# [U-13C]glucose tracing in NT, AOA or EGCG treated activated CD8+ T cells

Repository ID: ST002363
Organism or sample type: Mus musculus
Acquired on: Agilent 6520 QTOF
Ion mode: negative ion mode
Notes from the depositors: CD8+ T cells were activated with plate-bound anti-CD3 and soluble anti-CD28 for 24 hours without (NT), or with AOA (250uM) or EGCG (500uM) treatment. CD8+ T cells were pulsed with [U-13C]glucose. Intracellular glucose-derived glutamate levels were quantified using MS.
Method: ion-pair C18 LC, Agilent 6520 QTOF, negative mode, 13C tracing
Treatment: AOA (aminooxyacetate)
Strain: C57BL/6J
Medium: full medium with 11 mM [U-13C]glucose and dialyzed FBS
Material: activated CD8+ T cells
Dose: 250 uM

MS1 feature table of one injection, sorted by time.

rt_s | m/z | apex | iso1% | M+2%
390 | 925.999 | 1.6e3 | - | -
390 | 1127.611 | 1.5e3 | - | -
390 | 911.347 | 1.5e3 | - | -
390 | 1138.601 | 1.4e3 | - | -
390 | 983.997 | 1.3e3 | - | -
390 | 856.708 | 1.3e3 | - | -
390 | 871.362 | 1.3e3 | - | -
390 | 1071.290 | 1.2e3 | - | -
390 | 1031.304 | 1.2e3 | - | -
390 | 951.336 | 1.2e3 | - | -
390 | 922.026 | 2.6e3 | - | -
390 | 1067.633 | 2.5e3 | - | -
390 | 929.354 | 1.9e3 | - | -
390 | 1296.560 | 1.7e3 | - | -
390 | 896.694 | 1.7e3 | - | -
390 | 944.010 | 1.7e3 | - | -
390 | 1096.626 | 1.7e3 | - | -
390 | 904.018 | 1.6e3 | - | -
390 | 849.382 | 1.4e3 | - | -
390 | 818.724 | 1.3e3 | - | -
390 | 1105.628 | 3.4e3 | 20 | -
390 | 954.682 | 3.2e3 | - | -
390 | 994.672 | 3.0e3 | - | -
390 | 1176.599 | 2.8e3 | - | -
390 | 1116.618 | 2.8e3 | - | -
390 | 1165.608 | 2.7e3 | 26 | -
390 | 1023.671 | 2.7e3 | - | -
390 | 962.015 | 2.6e3 | - | -
390 | 1083.649 | 2.5e3 | - | -
390 | 1002.001 | 2.5e3 | - | -
390 | 874.713 | 2.4e3 | - | -
390 | 882.043 | 2.1e3 | - | -
390 | 1194.605 | 2.0e3 | - | -
390 | 1214.594 | 2.0e3 | - | -
390 | 889.370 | 1.9e3 | - | -
390 | 1394.535 | 1.9e3 | - | -
390 | 505.834 | 1.8e3 | - | -
390 | 1121.961 | 1.8e3 | - | -
390 | 1161.943 | 1.8e3 | - | -
390 | 1049.315 | 1.8e3 | - | -
390 | 969.342 | 1.7e3 | - | -
390 | 1201.935 | 1.7e3 | - | -
390 | 1089.295 | 1.7e3 | - | -
390 | 1281.905 | 1.7e3 | - | -
390 | 1129.283 | 1.7e3 | - | -
390 | 1169.268 | 1.6e3 | - | -
390 | 1225.587 | 1.4e3 | - | -
390 | 436.867 | 1.4e3 | - | -
390 | 1249.244 | 1.4e3 | - | -
390 | 1401.863 | 1.2e3 | - | -
390 | 1416.509 | 1.2e3 | - | -
391 | 296.894 | 4.5e3 | - | -
391 | 963.690 | 4.4e3 | - | -
391 | 1074.644 | 3.4e3 | - | -
391 | 196.950 | 3.3e3 | - | -
391 | 1274.577 | 3.2e3 | - | -
391 | 892.716 | 3.0e3 | - | -
391 | 987.344 | 3.0e3 | - | -
391 | 1027.333 | 2.9e3 | - | -
391 | 907.373 | 2.9e3 | - | -
391 | 947.358 | 2.8e3 | - | -
391 | 1017.972 | 2.7e3 | 26 | -
391 | 1067.315 | 2.6e3 | - | -
391 | 652.797 | 2.3e3 | - | -
391 | 940.031 | 2.1e3 | - | -
391 | 1081.974 | 2.1e3 | - | -
391 | 1143.624 | 2.1e3 | - | -
391 | 1020.002 | 2.1e3 | - | -
391 | 1234.587 | 1.9e3 | - | -
391 | 980.015 | 1.9e3 | - | -
391 | 867.385 | 1.8e3 | - | -
391 | 1147.286 | 1.8e3 | - | -
391 | 1314.565 | 1.7e3 | - | -
391 | 1009.325 | 1.7e3 | - | -
391 | 1227.265 | 1.7e3 | - | -
391 | 1187.275 | 1.6e3 | - | -
391 | 1267.248 | 1.6e3 | - | -
391 | 316.910 | 1.6e3 | - | -
391 | 900.046 | 1.5e3 | - | -
391 | 1329.214 | 1.5e3 | - | -
391 | 287.051 | 1.5e3 | - | -
391 | 1132.632 | 1.4e3 | - | -
391 | 1099.979 | 1.4e3 | - | -
391 | 772.759 | 1.4e3 | - | -
391 | 1252.594 | 1.4e3 | - | -
391 | 218.933 | 1.3e3 | - | -
391 | 112.023 | 4.4e3 | - | -
391 | 289.057 | 1.8e3 | - | -
391 | 290.062 | 1.6e3 | - | -
391 | 1241.910 | 1.3e3 | - | -
391 | 248.077 | 4.2e3 | - | -
391 | 201.071 | 1.8e3 | - | -
391 | 626.798 | 1.4e3 | - | -
391 | 277.032 | 3.1e3 | - | -
392 | 179.055 | 2.4e3 | - | -
392 | 215.030 | 1.7e3 | - | -
392 | 225.055 | 1.4e3 | - | -
392 | 380.852 | 3.5e3 | - | -
392 | 882.667 | 3.1e3 | - | -
392 | 544.951 | 2.6e3 | - | -
